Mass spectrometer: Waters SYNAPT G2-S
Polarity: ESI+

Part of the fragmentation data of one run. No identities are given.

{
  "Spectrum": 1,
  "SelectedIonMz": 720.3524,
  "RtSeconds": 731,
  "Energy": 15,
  "data": [[720.345, 10000], [720.360, 7383], [669.892, 5830], [547.025, 5010], [683.397, 4294], [262.077, 4192], [360.049, 3374], [672.830, 3374], [518.813, 3271], [378.047, 3169], [562.359, 3169], [242.922, 3069], [605.469, 3069], [449.299, 2864], [465.301, 2556], [123.944, 2454], [315.078, 2454], [554.791, 2352]]
}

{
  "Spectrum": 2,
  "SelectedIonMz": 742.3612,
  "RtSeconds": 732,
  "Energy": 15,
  "data": [[742.363, 10000], [693.905, 5610], [705.928, 4695], [558.277, 2805], [689.047, 2622], [389.086, 2500], [562.637, 2195], [655.779, 1952], [712.362, 1952], [518.314, 1830], [259.924, 1769], [703.437, 1769], [645.399, 1708], [326.139, 1586], [490.917, 1586], [565.017, 1586], [640.456, 1586], [139.912, 1525]]
}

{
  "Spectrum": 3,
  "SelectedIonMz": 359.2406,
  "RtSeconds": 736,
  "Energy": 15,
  "data": [[359.245, 10000], [359.237, 5005], [315.142, 3826], [225.119, 3093], [265.967, 2849], [123.080, 2361], [290.177, 2361], [251.124, 2198], [309.382, 1384], [268.292, 1221]]
}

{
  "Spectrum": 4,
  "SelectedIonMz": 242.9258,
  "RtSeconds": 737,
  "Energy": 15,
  "data": [[160.080, 10000], [106.062, 8477], [155.088, 6958], [158.093, 6738], [185.071, 6089], [185.098, 6089], [134.073, 5220], [124.087, 4565], [174.104, 3914], [187.125, 3262]]
}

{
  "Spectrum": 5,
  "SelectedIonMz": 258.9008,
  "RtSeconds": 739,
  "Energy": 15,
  "data": [[190.123, 10000], [236.278, 9712], [230.158, 7998], [135.077, 7144], [178.140, 6855], [116.059, 6284], [240.785, 6001], [134.095, 5610], [244.205, 5430], [188.121, 4856], [202.092, 4856], [150.101, 4570], [142.125, 4285], [148.089, 4285], [177.112, 3999]]
}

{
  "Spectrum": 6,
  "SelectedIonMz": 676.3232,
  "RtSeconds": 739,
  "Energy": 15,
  "data": [[509.891, 10000], [535.381, 7456], [268.860, 6104], [258.289, 5762], [676.318, 5254], [636.353, 4746], [202.939, 4404], [493.701, 4067], [594.806, 4067], [640.332, 3899], [329.266, 3389], [448.898, 3389], [223.936, 3220], [294.849, 3220], [369.882, 3052], [666.057, 3052], [428.194, 2881], [314.282, 2869]]
}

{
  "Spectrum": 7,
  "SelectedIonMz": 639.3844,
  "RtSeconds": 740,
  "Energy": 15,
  "data": [[639.387, 10000], [632.802, 4358], [331.179, 3464], [283.264, 3240], [468.933, 3130], [498.467, 3130], [232.979, 3018], [554.291, 2793], [603.338, 2793], [604.966, 2793], [190.913, 2683], [478.306, 2571], [371.152, 2458], [463.252, 2458], [549.246, 2235], [282.839, 2123], [104.954, 2012], [557.778, 1899]]
}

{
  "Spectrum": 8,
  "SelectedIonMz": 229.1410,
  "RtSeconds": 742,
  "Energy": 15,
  "data": [[174.129, 10000], [189.114, 7539], [181.082, 5000], [146.059, 4048], [161.109, 4048], [212.775, 3928], [145.091, 3452], [185.104, 3096], [148.086, 2500], [162.102, 2500], [111.085, 2380], [173.094, 2234], [158.097, 1904], [176.115, 1786], [191.006, 1786], [136.086, 1666]]
}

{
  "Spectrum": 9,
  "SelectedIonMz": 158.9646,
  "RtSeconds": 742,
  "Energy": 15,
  "data": [[132.083, 10000], [130.042, 9712], [143.072, 9141], [115.054, 8569], [121.078, 8511], [118.068, 8286], [146.098, 5142], [132.054, 4285]]
}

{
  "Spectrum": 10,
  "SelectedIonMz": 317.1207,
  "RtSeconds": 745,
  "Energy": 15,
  "data": [[317.123, 10000], [124.073, 4941], [228.079, 3679], [124.090, 3447], [229.019, 3333], [184.891, 3103], [230.080, 2413], [216.179, 2184], [260.170, 2184], [121.086, 1840], [196.111, 1724], [234.081, 1609]]
}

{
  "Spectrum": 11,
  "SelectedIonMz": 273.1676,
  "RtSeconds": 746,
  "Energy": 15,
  "data": [[231.123, 10000], [175.135, 8754], [240.299, 8126], [232.204, 7503], [254.314, 6874], [213.001, 6565], [171.095, 6251], [160.115, 5937], [231.205, 5937], [121.051, 5314], [159.103, 5269], [143.088, 5000], [175.121, 5000], [197.028, 5000], [173.091, 4688], [219.072, 4688], [246.857, 4688], [108.088, 4377]]
}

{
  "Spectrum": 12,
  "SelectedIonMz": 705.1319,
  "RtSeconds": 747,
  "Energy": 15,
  "data": [[705.131, 10000], [639.378, 3972], [599.427, 2747], [619.376, 2281], [470.216, 2239], [310.786, 2197], [560.426, 1816], [663.362, 1605], [467.272, 1437], [538.921, 1310], [152.837, 1225], [447.397, 1183], [581.238, 1183], [599.827, 1141], [513.026, 1099], [634.206, 1099], [245.162, 1056], [499.004, 1014]]
}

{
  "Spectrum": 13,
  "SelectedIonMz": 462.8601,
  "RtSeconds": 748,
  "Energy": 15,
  "data": [[312.083, 10000], [190.970, 7729], [182.057, 7271], [420.278, 6816], [334.081, 5908], [137.060, 5454], [380.900, 5000], [109.131, 4319], [122.924, 4319], [390.107, 4319], [447.846, 3635]]
}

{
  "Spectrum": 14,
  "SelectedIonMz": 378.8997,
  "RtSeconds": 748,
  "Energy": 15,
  "data": [[238.116, 10000], [297.146, 9546], [313.074, 7046], [119.033, 5000], [342.010, 4546], [253.061, 4319], [337.104, 4092], [229.160, 3408]]
}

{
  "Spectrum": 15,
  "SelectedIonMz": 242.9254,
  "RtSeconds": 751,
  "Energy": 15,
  "data": [[130.065, 10000], [123.079, 8887], [124.085, 8887], [123.852, 7778], [205.785, 7778], [227.097, 6943], [147.092, 6387], [201.116, 6362], [135.081, 5835], [185.120, 5278], [149.086, 5000], [185.107, 5000], [172.089, 4443], [216.144, 4443], [158.095, 4167], [159.066, 4167], [202.130, 4167], [212.209, 4167]]
}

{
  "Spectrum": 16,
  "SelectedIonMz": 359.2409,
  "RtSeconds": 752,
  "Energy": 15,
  "data": [[359.240, 10000], [315.142, 965], [117.066, 482], [221.988, 461], [258.112, 439], [238.078, 417], [178.095, 395], [300.673, 373], [203.062, 329], [269.034, 307]]
}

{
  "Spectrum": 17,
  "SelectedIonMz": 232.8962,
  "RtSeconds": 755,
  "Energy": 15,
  "data": [[205.096, 10000], [174.130, 9736], [108.057, 7632], [199.968, 7368], [151.069, 6841], [103.056, 5527], [204.080, 5264], [169.067, 4736], [177.094, 4473], [149.091, 4414], [124.088, 3948], [133.080, 3948], [162.093, 3948]]
}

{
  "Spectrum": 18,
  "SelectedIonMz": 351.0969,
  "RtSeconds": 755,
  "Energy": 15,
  "data": [[103.075, 10000], [115.095, 8818], [184.890, 6958], [189.112, 6089], [299.182, 6089], [112.958, 5786]]
}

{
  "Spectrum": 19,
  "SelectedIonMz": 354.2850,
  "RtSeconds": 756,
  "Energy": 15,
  "data": [[160.034, 10000], [148.092, 7358], [268.006, 6226], [241.114, 6040], [213.013, 5093], [147.057, 4905], [284.296, 3962], [251.967, 3396]]
}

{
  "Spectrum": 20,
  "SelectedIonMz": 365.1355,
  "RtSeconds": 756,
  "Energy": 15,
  "data": [[365.140, 10000], [174.092, 6948], [142.948, 6611], [326.135, 3728], [321.228, 3389], [330.692, 3052], [184.894, 2881], [142.941, 2542]]
}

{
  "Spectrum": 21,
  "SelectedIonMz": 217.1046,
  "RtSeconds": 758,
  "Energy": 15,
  "data": [[189.048, 10000], [122.095, 4033], [107.068, 3708], [123.092, 3708], [217.101, 3708], [149.121, 3225], [178.113, 3064], [203.143, 2742], [176.118, 2419]]
}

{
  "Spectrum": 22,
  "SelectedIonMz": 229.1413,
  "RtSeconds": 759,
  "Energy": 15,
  "data": [[148.086, 10000], [185.097, 9316], [188.120, 6362], [108.057, 5903], [128.065, 5869], [190.121, 5186], [117.058, 5000], [149.066, 4319], [207.019, 4319], [189.118, 4092], [202.122, 3865], [142.066, 3635], [229.143, 3408]]
}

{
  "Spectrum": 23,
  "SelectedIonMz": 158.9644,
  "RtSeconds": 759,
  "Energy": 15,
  "data": [[128.049, 10000], [105.069, 5952], [143.071, 4673], [118.065, 3572], [122.096, 3572]]
}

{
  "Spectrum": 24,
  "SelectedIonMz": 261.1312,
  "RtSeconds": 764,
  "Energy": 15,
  "data": [[166.124, 10000], [162.105, 8037], [155.075, 7144], [228.080, 4822], [246.131, 4465], [261.131, 3926], [204.112, 3901], [130.067, 3750], [171.118, 3394], [212.908, 3394], [121.849, 2678], [166.075, 2678], [201.144, 2678], [205.100, 2678], [146.096, 2500]]
}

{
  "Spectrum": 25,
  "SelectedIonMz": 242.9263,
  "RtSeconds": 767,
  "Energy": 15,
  "data": [[133.088, 10000], [174.090, 5303], [204.113, 4092], [197.116, 3789], [161.072, 3625], [124.086, 3484], [163.062, 3181], [150.080, 3020], [175.097, 2878], [201.048, 2273], [228.224, 2273], [174.129, 2122]]
}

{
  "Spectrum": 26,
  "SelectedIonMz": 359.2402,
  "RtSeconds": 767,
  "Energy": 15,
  "data": [[359.240, 10000], [256.132, 1483], [119.086, 1387], [333.128, 806], [352.874, 580], [329.307, 516], [104.063, 484], [149.087, 484], [159.121, 484]]
}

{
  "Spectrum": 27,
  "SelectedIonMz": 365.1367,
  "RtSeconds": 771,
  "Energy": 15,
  "data": [[297.911, 10000], [259.024, 9331], [164.029, 7666], [238.133, 5669], [246.066, 5669], [278.107, 5669], [244.815, 4666]]
}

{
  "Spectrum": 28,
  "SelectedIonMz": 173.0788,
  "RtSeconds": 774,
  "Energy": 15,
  "data": [[158.094, 10000], [132.056, 5923], [132.081, 5356], [158.098, 4944], [130.067, 4229], [147.092, 3948]]
}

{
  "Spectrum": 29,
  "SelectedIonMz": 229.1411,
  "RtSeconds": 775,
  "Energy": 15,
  "data": [[213.113, 10000], [168.079, 5874], [134.094, 4602], [148.088, 4443], [161.110, 4126], [119.063, 3491], [158.099, 3491], [147.093, 3333], [174.104, 3125], [130.065, 3015], [189.113, 2539], [188.081, 2380], [189.103, 2380], [190.098, 2380], [216.104, 2380], [172.106, 2222]]
}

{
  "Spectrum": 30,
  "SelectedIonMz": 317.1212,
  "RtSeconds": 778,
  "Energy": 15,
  "data": [[317.120, 10000], [268.905, 4268], [277.068, 2932], [226.155, 2666], [213.114, 2642], [204.177, 2534], [253.139, 2400], [257.146, 2267], [195.061, 2134], [272.205, 2134], [166.994, 2000], [211.093, 2000], [187.110, 1866]]
}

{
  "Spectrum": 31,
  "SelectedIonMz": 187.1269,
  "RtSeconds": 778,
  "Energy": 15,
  "data": [[148.080, 10000], [158.095, 6450], [147.091, 5000], [134.102, 4194], [130.067, 3872], [147.080, 3679], [187.126, 3225]]
}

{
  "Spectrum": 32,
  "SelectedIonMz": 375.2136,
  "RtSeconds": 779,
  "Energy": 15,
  "data": [[184.888, 10000], [184.893, 6489], [137.009, 5913], [227.202, 5913]]
}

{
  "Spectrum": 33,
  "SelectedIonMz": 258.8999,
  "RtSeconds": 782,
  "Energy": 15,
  "data": [[167.872, 10000], [242.139, 5897], [161.086, 4688], [217.103, 4375]]
}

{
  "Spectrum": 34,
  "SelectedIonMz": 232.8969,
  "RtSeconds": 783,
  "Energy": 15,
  "data": [[135.094, 10000], [200.821, 8521], [148.081, 8462], [144.079, 7778], [151.125, 7778], [162.125, 7778], [105.072, 7036], [174.129, 6294]]
}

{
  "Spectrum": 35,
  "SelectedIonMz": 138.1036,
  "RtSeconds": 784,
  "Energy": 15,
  "data": [[110.087, 10000]]
}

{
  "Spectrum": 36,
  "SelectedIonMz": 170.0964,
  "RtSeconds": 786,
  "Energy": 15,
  "data": [[170.095, 10000], [132.053, 3918], [130.068, 3513], [157.088, 3379], [151.059, 2433], [152.062, 2289]]
}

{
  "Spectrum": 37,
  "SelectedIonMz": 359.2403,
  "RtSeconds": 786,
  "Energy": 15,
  "data": [[359.239, 10000], [307.171, 1260], [224.236, 967], [204.180, 810], [232.003, 743], [344.247, 698], [263.888, 608], [320.267, 608], [238.192, 585], [249.049, 585], [215.068, 563], [107.071, 540], [324.195, 518], [262.117, 495], [289.766, 495], [268.298, 473], [296.248, 473], [216.238, 450]]
}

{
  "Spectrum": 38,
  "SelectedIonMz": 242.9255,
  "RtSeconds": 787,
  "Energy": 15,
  "data": [[124.086, 10000], [168.078, 5117], [171.078, 3838], [156.039, 3574], [132.081, 3206], [193.077, 2949], [186.115, 2693], [214.098, 2307], [148.082, 2179], [198.102, 2051]]
}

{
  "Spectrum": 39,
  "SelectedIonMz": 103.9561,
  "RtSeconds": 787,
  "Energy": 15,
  "data": [[104.453, 10000]]
}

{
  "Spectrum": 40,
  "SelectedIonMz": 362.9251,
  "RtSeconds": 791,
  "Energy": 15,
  "data": [[322.241, 10000], [265.180, 9521], [182.068, 7856], [177.987, 6904], [255.121, 4285], [249.140, 3809], [106.037, 3572]]
}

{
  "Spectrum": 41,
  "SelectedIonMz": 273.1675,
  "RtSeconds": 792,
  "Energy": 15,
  "data": [[273.166, 10000], [195.073, 4717], [214.095, 4089], [157.087, 2908], [230.137, 2908], [119.075, 2358], [174.130, 2358], [146.093, 2106], [188.084, 1730], [111.843, 1621], [173.011, 1494], [233.175, 1494], [255.121, 1415], [160.088, 1179], [206.070, 1179], [150.077, 1100]]
}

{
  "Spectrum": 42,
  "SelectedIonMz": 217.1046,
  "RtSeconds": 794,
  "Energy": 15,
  "data": [[217.106, 10000], [176.071, 5674], [129.071, 5210], [151.034, 4648], [192.089, 4365], [158.060, 3943], [174.102, 3726], [117.073, 3662], [200.094, 3381], [174.107, 3079], [120.066, 2957], [109.019, 2676], [176.079, 2467], [122.078, 2394], [148.047, 2394], [201.114, 2394], [210.870, 2394], [137.098, 2347]]
}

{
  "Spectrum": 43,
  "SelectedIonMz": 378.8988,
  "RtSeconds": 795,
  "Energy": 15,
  "data": [[184.887, 10000], [320.169, 5532], [212.108, 5317], [319.134, 4680], [148.089, 4255], [298.178, 4043], [316.311, 4043], [362.204, 3831], [176.036, 3809], [217.087, 3403], [325.983, 3403], [277.148, 3191], [308.087, 3191], [174.943, 2979]]
}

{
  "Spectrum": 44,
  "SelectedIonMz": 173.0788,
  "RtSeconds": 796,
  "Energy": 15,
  "data": [[131.061, 10000], [132.081, 9676], [144.081, 9028], [130.067, 7419], [103.044, 7284], [159.105, 7095], [141.057, 6771], [149.954, 6127], [118.064, 5806]]
}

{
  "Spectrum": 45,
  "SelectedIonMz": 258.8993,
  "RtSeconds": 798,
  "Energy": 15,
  "data": [[171.104, 10000], [147.088, 8999], [117.054, 6201], [173.093, 6201], [161.092, 5801], [136.110, 5776], [201.082, 5000], [213.108, 4800], [159.089, 4600], [234.950, 4399], [147.077, 4199], [123.077, 3799], [205.102, 3799], [215.129, 3799], [212.105, 3401], [186.072, 3352], [153.959, 3000], [188.105, 3000]]
}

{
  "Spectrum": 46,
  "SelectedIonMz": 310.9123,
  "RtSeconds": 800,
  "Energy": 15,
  "data": [[189.114, 10000], [230.140, 9751], [213.116, 5435], [107.061, 5371], [173.093, 4304], [255.141, 3972], [148.088, 3867], [181.062, 2837], [196.098, 2837], [272.172, 2649], [156.055, 2460], [172.086, 2264], [213.111, 2117], [160.064, 1938], [198.091, 1892], [172.091, 1803], [254.143, 1797], [185.098, 1749]]
}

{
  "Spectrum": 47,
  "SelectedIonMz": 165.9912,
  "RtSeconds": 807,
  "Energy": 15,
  "data": [[125.661, 10000]]
}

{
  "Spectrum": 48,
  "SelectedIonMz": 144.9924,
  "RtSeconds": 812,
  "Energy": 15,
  "data": [[104.009, 10000]]
}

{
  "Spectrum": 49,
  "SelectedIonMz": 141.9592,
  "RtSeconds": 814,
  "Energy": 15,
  "data": [[123.200, 10000], [101.172, 8652], [100.956, 7842], [118.209, 6489]]
}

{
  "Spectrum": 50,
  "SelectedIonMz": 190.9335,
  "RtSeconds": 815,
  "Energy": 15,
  "data": [[132.121, 10000], [106.967, 6001], [155.156, 4500], [133.901, 3953], [105.964, 3501], [110.011, 3306], [134.895, 3167], [150.911, 3167], [157.898, 3167], [181.034, 2834], [107.964, 2434]]
}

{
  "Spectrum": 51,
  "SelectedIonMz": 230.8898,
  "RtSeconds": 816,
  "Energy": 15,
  "data": [[132.904, 10000], [150.913, 3225], [202.008, 3108], [175.916, 1569], [148.912, 1423], [145.018, 1191], [113.962, 1104], [203.112, 1075], [149.905, 959], [150.938, 814], [114.960, 756], [155.889, 756], [171.954, 668], [159.056, 662], [167.920, 610], [173.931, 581], [134.891, 577], [134.970, 552]]
}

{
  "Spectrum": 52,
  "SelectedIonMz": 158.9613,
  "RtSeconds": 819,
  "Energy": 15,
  "data": [[113.964, 10000]]
}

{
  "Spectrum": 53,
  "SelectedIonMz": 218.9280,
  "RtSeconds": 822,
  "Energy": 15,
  "data": [[120.958, 10000], [128.060, 9165], [174.057, 9165], [159.958, 8540], [156.015, 6636], [198.881, 5625], [152.864, 4583], [116.953, 4167], [106.104, 4089], [118.914, 3542], [171.859, 3542], [193.933, 3542], [140.946, 3333], [178.911, 3333], [200.946, 3125]]
}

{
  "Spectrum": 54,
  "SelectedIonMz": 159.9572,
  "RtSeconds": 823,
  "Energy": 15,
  "data": [[127.510, 10000], [154.047, 1293], [106.072, 1021]]
}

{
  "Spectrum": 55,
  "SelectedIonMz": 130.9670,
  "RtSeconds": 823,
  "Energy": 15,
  "data": [[124.965, 10000]]
}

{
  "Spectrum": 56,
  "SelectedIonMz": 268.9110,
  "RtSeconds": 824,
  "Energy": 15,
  "data": [[170.139, 10000], [127.919, 3167], [132.905, 1263], [129.081, 1055], [189.865, 1055], [149.906, 779], [184.864, 674], [166.932, 640], [184.950, 605], [192.914, 605], [185.911, 588], [170.875, 587], [266.838, 571], [148.936, 570], [172.864, 536], [210.882, 519]]
}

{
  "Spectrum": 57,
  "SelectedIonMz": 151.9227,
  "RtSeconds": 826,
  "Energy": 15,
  "data": [[113.964, 10000], [111.968, 3677], [113.968, 3120], [111.013, 2710]]
}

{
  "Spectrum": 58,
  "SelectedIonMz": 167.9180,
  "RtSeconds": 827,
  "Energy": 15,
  "data": [[120.419, 10000], [105.815, 5762], [114.775, 4546], [128.947, 4546]]
}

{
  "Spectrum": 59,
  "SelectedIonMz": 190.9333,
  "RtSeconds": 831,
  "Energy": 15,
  "data": [[151.944, 10000], [120.957, 9155], [107.049, 8701], [179.912, 8286], [132.904, 8169], [134.892, 7412], [151.913, 7412], [113.953, 6538], [150.914, 6538], [135.055, 6104]]
}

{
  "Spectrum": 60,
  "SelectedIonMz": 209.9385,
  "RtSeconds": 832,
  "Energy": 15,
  "data": [[132.903, 10000], [149.907, 6235], [150.915, 6152], [167.917, 4136], [100.933, 2788], [170.099, 2595], [146.897, 2500], [190.931, 2115], [109.969, 1923], [151.904, 1923], [152.070, 1923], [206.819, 1923], [168.926, 1827]]
}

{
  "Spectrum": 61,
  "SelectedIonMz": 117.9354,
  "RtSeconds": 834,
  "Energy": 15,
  "data": [[103.412, 10000], [111.531, 6816]]
}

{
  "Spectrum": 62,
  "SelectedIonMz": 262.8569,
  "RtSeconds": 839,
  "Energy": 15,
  "data": [[150.915, 10000], [151.921, 9351], [133.912, 9053], [147.920, 6494], [117.910, 5063], [114.961, 4805], [168.921, 4026], [141.923, 3376], [215.789, 3247], [209.872, 3118], [229.888, 2727], [118.919, 2598], [132.903, 2598], [149.907, 2467], [260.915, 2467], [133.904, 2208], [149.926, 2208], [192.875, 2208]]
}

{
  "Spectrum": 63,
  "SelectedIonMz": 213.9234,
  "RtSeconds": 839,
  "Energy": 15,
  "data": [[126.973, 10000], [100.935, 9771], [113.967, 8359], [174.904, 8184], [182.066, 5684], [118.918, 5454], [121.079, 5000], [138.965, 5000], [167.917, 4092], [170.870, 4092], [168.927, 3782], [101.940, 3408]]
}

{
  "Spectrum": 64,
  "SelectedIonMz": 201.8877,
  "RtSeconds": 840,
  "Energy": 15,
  "data": [[167.914, 10000], [185.923, 8794], [132.906, 8354], [128.876, 7915], [104.065, 6597], [116.973, 6597], [114.958, 6157]]
}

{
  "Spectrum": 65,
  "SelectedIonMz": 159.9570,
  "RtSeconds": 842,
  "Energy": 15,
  "data": [[122.099, 10000]]
}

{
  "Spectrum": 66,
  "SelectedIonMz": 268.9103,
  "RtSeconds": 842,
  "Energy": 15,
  "data": [[148.923, 10000], [132.906, 5103], [166.933, 4583], [168.930, 3625], [212.873, 3438], [141.879, 2917], [168.924, 2551], [185.988, 2500], [230.890, 2500], [240.218, 2396], [130.978, 2084], [192.913, 2084], [262.755, 1875], [149.905, 1666], [165.921, 1666], [185.881, 1666], [141.873, 1562], [169.876, 1562]]
}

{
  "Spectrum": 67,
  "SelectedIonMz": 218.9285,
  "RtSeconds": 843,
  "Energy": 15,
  "data": [[136.932, 10000], [128.063, 4917], [115.056, 2737], [208.091, 2666], [132.906, 2417], [130.066, 2250], [131.928, 1833], [100.933, 1500], [133.912, 1417], [115.966, 1333], [159.957, 1333], [120.954, 1250]]
}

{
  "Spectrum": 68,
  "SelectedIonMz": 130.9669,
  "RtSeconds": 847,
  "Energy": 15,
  "data": [[102.015, 10000], [115.058, 9033]]
}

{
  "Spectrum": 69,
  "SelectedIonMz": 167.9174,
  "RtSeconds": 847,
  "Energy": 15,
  "data": [[119.027, 10000], [131.000, 4507], [143.037, 4084], [109.101, 3381], [110.962, 2113]]
}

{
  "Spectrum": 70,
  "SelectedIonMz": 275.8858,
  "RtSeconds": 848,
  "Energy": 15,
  "data": [[133.912, 10000], [132.906, 6865], [167.918, 4670], [151.925, 3076], [195.909, 2744], [128.868, 2362], [129.869, 2307], [149.909, 2252], [172.862, 2197], [189.995, 2142], [201.048, 2142], [202.055, 2142], [195.915, 1910], [126.879, 1428], [127.883, 1428], [113.072, 1318], [132.916, 1208], [188.877, 1208]]
}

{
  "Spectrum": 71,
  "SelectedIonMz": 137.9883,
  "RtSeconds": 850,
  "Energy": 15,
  "data": [[111.552, 10000], [134.884, 7773], [111.998, 6958]]
}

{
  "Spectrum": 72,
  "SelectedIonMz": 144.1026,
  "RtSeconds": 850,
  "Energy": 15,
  "data": [[144.105, 10000], [144.098, 2379]]
}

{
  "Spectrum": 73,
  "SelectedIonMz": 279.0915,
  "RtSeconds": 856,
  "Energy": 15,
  "data": [[201.045, 10000], [151.922, 5776], [210.133, 3066], [185.932, 2822], [149.908, 2267], [134.916, 2086], [133.916, 2075], [111.890, 1963], [170.867, 1963], [204.833, 1841], [156.897, 1718], [239.891, 1595], [173.052, 1533], [195.913, 1411], [150.941, 1350], [149.938, 1288], [182.917, 1288], [151.927, 1229]]
}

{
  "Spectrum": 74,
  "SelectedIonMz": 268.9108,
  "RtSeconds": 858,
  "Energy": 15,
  "data": [[199.877, 10000], [187.866, 8110], [186.878, 7568], [148.927, 7295], [168.929, 6758], [210.885, 6484], [138.952, 5947], [220.866, 5947], [132.907, 5156], [132.901, 5112], [170.187, 5098], [188.987, 4866], [128.050, 4595], [166.937, 4595], [114.956, 4055], [190.866, 4055], [198.053, 4055], [202.113, 4055]]
}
